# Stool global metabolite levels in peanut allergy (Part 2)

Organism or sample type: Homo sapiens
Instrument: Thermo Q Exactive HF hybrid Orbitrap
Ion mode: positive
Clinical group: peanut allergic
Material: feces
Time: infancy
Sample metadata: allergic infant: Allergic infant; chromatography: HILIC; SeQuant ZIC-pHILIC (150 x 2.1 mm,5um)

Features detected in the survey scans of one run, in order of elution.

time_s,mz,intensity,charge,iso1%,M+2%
1367,97.9920,1.0e6,-,-,-
1386,146.9808,3.2e5,1,3,-
1386,163.1333,2.1e5,-,-,-
1393,203.9562,2.1e5,-,-,-
1394,133.0977,1.7e5,-,-,-
1398,74.0609,1.5e5,-,-,-
1403,354.2862,1.8e5,1,10,-
1416,202.9220,6.1e5,-,-,-
1424,130.0979,9.9e5,-,-,-
1427,74.0609,1.5e5,-,-,-
1437,222.1088,9.5e5,1,2,-
1437,162.9295,3.3e5,-,-,-
1442,189.1795,1.6e5,-,-,-
1444,97.9920,1.0e6,1,1,-
1450,96.9580,2.2e5,-,-,-
1455,74.0609,1.4e5,-,-,-
1459,97.9920,9.9e5,-,-,-
1464,74.0609,1.5e5,-,-,-
1483,180.0449,4.8e5,-,-,-
1489,213.0989,1.9e5,-,-,-
1496,162.9295,3.0e5,-,-,-
1496,74.0609,1.5e5,-,-,-
1509,221.1499,2.2e5,-,-,-
1517,234.0775,1.5e5,1,7,-
1532,234.9184,1.5e5,-,-,-
1534,251.1610,1.8e5,1,8,-
1549,143.0401,1.5e5,-,-,-
1549,251.1594,1.5e5,-,-,-
1551,234.9183,1.8e5,-,-,-
1572,234.0776,2.7e5,-,-,-
1580,129.9573,1.9e5,-,-,-
1581,105.0429,9.0e5,1,2,-
1581,274.9363,7.5e5,1,2,-
1582,358.9197,1.9e5,-,-,-
1583,358.9173,2.3e5,-,-,-
1583,96.9580,2.0e5,-,-,-
1583,318.8989,1.9e5,-,-,-
1583,380.9020,1.6e5,-,-,-
1585,274.9096,2.1e5,-,-,-
1585,380.8990,1.6e5,-,-,-
1585,147.9985,1.5e5,-,-,-
1585,212.9362,1.4e5,-,-,-
1586,296.9185,6.3e5,1,2,-
1586,274.9111,2.3e5,-,-,-
1587,318.9013,1.7e5,-,-,-
1593,112.0875,2.2e5,-,-,-
1595,234.0776,3.0e5,-,-,-
1600,135.1019,8.0e5,-,-,-
1600,152.1286,2.8e5,-,-,-
1600,96.9580,2.0e5,-,-,-
1612,116.0712,1.7e5,1,4,-
1616,143.0401,1.7e5,-,-,-
1620,74.0609,1.4e5,-,-,-
1628,180.0449,3.4e5,1,3,-
1629,143.0400,1.9e5,-,-,-
1631,202.9220,4.2e5,-,-,-
1637,213.0988,1.7e5,-,-,-
1637,119.0401,1.7e5,-,-,-
1644,184.9205,1.8e5,-,-,-
1645,84.9120,3.5e5,-,-,-
1649,200.8944,1.7e5,-,-,-
1670,338.8321,6.2e5,-,-,-
1670,232.8422,5.4e5,-,-,-
1670,194.8774,3.1e5,-,-,-
1670,140.9180,2.1e5,-,-,-
1670,238.8751,1.9e5,-,-,-
1670,438.7904,1.5e5,-,-,-
1671,276.8317,5.6e5,-,-,-
1671,162.8999,5.0e5,-,-,-
1672,376.7864,1.8e5,1,3,30
1675,216.8683,5.0e5,-,-,-
1675,238.8764,2.1e5,-,-,-
1675,140.9180,1.6e5,-,-,-
1679,153.9582,3.8e5,-,-,-
1686,122.9460,2.0e5,-,-,-
1691,74.0721,2.4e5,-,-,-
1704,146.9808,1.4e5,-,-,-
